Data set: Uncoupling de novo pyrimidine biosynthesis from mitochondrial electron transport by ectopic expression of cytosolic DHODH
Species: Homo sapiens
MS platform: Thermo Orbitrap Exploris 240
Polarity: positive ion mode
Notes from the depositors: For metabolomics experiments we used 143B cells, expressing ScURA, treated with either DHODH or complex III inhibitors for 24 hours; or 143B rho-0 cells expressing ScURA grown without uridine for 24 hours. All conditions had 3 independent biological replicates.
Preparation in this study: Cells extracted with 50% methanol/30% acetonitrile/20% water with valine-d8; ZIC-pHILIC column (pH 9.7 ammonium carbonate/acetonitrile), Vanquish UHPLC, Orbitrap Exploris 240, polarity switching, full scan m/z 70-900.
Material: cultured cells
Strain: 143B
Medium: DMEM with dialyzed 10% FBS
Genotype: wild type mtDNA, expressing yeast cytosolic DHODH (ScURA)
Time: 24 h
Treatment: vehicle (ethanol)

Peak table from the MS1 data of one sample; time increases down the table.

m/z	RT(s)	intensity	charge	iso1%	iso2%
148.065	478	6.9e5	-	-	-
98.984	478	6.0e5	-	-	-
370.147	478	4.2e5	-	-	-
148.067	478	3.9e5	-	-	-
60.044	478	3.9e5	-	-	-
331.126	478	3.2e5	-	-	-
207.059	478	2.9e5	-	-	-
397.157	478	2.1e5	-	-	-
284.170	478	3.1e5	-	-	-
80.974	478	2.0e5	-	-	-
76.039	479	1.0e6	-	-	-
377.151	479	6.1e5	-	-	-
151.096	479	5.1e5	-	-	-
367.116	479	4.5e5	-	-	-
264.048	479	2.6e5	-	-	-
63.092	479	2.4e5	-	-	-
477.646	479	2.3e5	-	-	-
60.081	479	1.7e5	-	-	-
570.112	479	1.3e5	-	-	-
91.785	480	8.8e5	-	-	-
733.272	480	6.7e5	-	-	-
714.739	480	3.6e5	-	-	-
703.747	480	2.1e5	-	-	-
641.739	481	6.5e5	2	69	-
61.134	481	4.1e5	-	-	-
263.054	481	3.4e5	-	-	-
744.262	481	3.1e5	-	-	-
71.073	481	2.4e5	-	-	-
71.073	481	2.1e5	-	-	-
396.165	482	6.4e5	-	-	-
226.925	482	6.2e5	-	-	-
652.730	482	5.1e5	-	-	-
480.654	482	4.9e5	-	-	-
378.124	482	3.3e5	-	-	-
561.197	483	8.7e5	-	-	-
592.162	483	4.0e5	-	-	-
560.217	483	3.4e5	-	-	-
308.085	483	2.7e5	-	-	-
130.159	483	1.8e5	-	-	-
328.197	483	1.7e5	-	-	-
134.045	484	9.7e5	-	-	-
184.083	484	9.6e5	-	-	-
171.149	484	7.4e5	-	-	-
386.113	484	3.8e5	-	-	-
405.095	484	2.0e5	-	-	-
274.069	485	2.7e5	-	-	-
329.005	485	1.8e5	-	-	-
382.019	485	1.6e5	-	-	-
336.275	485	1.0e5	-	-	-
297.588	486	4.4e5	-	-	-
395.099	486	2.2e5	-	-	-
294.580	486	2.0e5	-	-	-
416.112	486	1.6e5	-	-	-
246.156	486	1.6e5	-	-	-
310.095	486	1.1e5	-	-	-
381.104	487	6.5e5	-	-	-
208.170	487	3.7e5	-	-	-
776.955	487	2.7e5	-	-	-
118.061	487	2.2e5	-	-	-
345.106	487	1.7e5	-	-	-
184.045	487	1.6e5	-	-	-
158.045	487	1.5e5	-	-	-
158.165	487	1.2e5	-	-	-
99.055	487	1.1e5	-	-	-
397.166	487	8.5e4	-	-	-
222.029	488	3.9e5	-	-	-
162.076	488	3.8e5	-	-	-
582.211	488	2.0e5	-	-	-
556.096	488	1.9e5	-	-	-
535.121	488	1.6e5	-	-	-
417.143	488	1.4e5	-	-	-
252.144	488	1.2e5	-	-	-
578.079	488	1.1e5	-	-	-
176.055	489	3.7e5	-	-	-
375.026	489	1.8e5	-	-	-
132.102	489	1.7e5	-	-	-
507.112	489	1.3e5	-	-	-
473.138	489	1.2e5	-	-	-
131.070	489	9.7e4	-	-	-
210.196	489	9.1e4	-	-	-
304.032	489	8.5e4	-	-	-
330.073	490	6.8e5	-	-	-
834.525	490	2.4e5	-	-	-
842.035	490	2.1e5	-	-	-
485.130	490	1.9e5	-	-	-
199.144	490	1.2e5	-	-	-
520.084	490	1.1e5	-	-	-
226.928	490	1.1e5	-	-	-
149.081	490	1.1e5	-	-	-
371.316	490	9.9e4	-	-	-
148.057	490	9.3e4	-	-	-
148.073	490	9.2e4	-	-	-
365.112	490	8.5e4	-	-	-
129.066	490	8.2e4	-	-	-
352.055	490	7.3e4	-	-	-
893.600	491	2.6e5	-	-	-
86.096	491	2.0e5	-	-	-
870.038	491	1.8e5	-	-	-
361.075	491	1.5e5	-	-	-
528.050	491	1.3e5	-	-	-
547.077	491	1.0e5	-	-	-
269.211	491	8.8e4	-	-	-
339.093	491	8.4e4	-	-	-
548.172	491	7.1e4	-	-	-
213.018	491	6.2e4	-	-	-
373.031	491	4.1e5	-	-	-
74.024	491	2.6e5	-	-	-
176.103	491	2.3e5	-	-	-
519.179	491	1.7e5	-	-	-
212.088	491	1.3e5	-	-	-
869.608	491	1.1e5	-	-	-
250.051	491	1.1e5	-	-	-
231.989	491	1.0e5	-	-	-
470.055	491	9.8e4	-	-	-
324.000	491	9.6e4	-	-	-
358.164	491	9.1e4	-	-	-
283.175	491	9.1e4	-	-	-
324.006	491	8.8e4	-	-	-
88.039	492	1.1e6	-	-	-
116.034	492	5.3e5	-	-	-
263.050	492	2.8e5	-	-	-
395.013	492	1.5e5	-	-	-
497.049	492	1.4e5	-	-	-
336.140	492	1.4e5	-	-	-
359.000	492	1.4e5	-	-	-
213.095	492	1.3e5	-	-	-
568.185	492	1.1e5	-	-	-
312.165	492	9.4e4	-	-	-
159.076	492	9.1e4	-	-	-
834.447	492	8.8e4	-	-	-
508.063	492	8.5e4	-	-	-
230.991	493	9.8e5	1	9	42
187.001	493	7.1e5	1	7	39
324.998	493	4.0e5	-	-	-
506.068	493	2.6e5	-	-	-
348.070	493	1.7e5	-	-	-
272.018	493	1.4e5	-	-	-
87.044	493	1.1e5	-	-	-
458.035	493	1.0e5	-	-	-
350.290	493	9.7e4	-	-	-
274.013	493	6.9e4	-	-	-
378.285	493	6.5e4	-	-	-
323.002	494	1.0e6	-	-	-
344.984	494	5.2e5	1	8	44
456.040	494	2.6e5	-	-	-
337.018	494	2.3e5	-	-	-
228.028	494	1.9e5	-	-	-
340.028	494	1.7e5	-	-	-
305.029	494	1.0e5	-	-	-
193.134	494	9.5e4	-	-	-
99.786	494	8.8e4	-	-	-
326.995	494	7.6e4	-	-	-
399.118	494	6.8e4	-	-	-
102.091	494	6.7e4	-	-	-
182.022	494	6.5e4	-	-	-
365.106	495	7.3e5	-	-	-
250.094	495	6.7e5	1	12	-
298.097	495	5.6e5	1	18	-
234.077	495	3.6e5	-	-	-
834.062	495	1.5e5	-	-	-
246.080	495	1.1e5	-	-	-
324.046	495	1.1e5	-	-	-
309.089	495	1.0e5	-	-	-
230.023	495	9.7e4	-	-	-
139.988	495	9.3e4	-	-	-
354.123	495	9.1e4	-	-	-
271.104	495	9.1e4	-	-	-
358.122	495	7.6e4	-	-	-
315.301	495	7.0e4	-	-	-
179.049	495	6.7e4	-	-	-
293.084	495	6.6e4	-	-	-
178.009	496	3.9e5	-	-	-
285.119	496	3.0e5	-	-	-
247.227	496	1.6e5	-	-	-
381.079	496	8.2e4	-	-	-
276.167	497	1.3e5	-	-	-
442.186	497	1.2e5	-	-	-
252.973	497	8.1e4	-	-	-
73.028	497	7.4e4	-	-	-
476.161	498	2.6e5	-	-	-
399.158	498	1.4e5	-	-	-
774.701	498	9.8e4	-	-	-
320.079	498	8.0e4	-	-	-
756.146	498	8.0e4	-	-	-
813.138	499	1.5e5	-	-	-
366.109	499	1.1e5	-	-	-
156.991	499	9.6e4	-	-	-
263.087	499	9.4e4	-	-	-
774.629	499	9.4e4	-	-	-
306.076	499	8.5e4	-	-	-
283.122	499	7.6e4	-	-	-
819.029	499	7.5e4	-	-	-
277.139	499	6.9e4	-	-	-
741.127	500	6.3e5	1	25	9
652.053	500	4.1e5	-	-	-
489.115	500	2.7e5	-	-	-
490.177	500	1.7e5	-	-	-
797.047	500	1.1e5	-	-	-
869.895	500	9.9e4	-	-	-
842.286	500	9.8e4	-	-	-
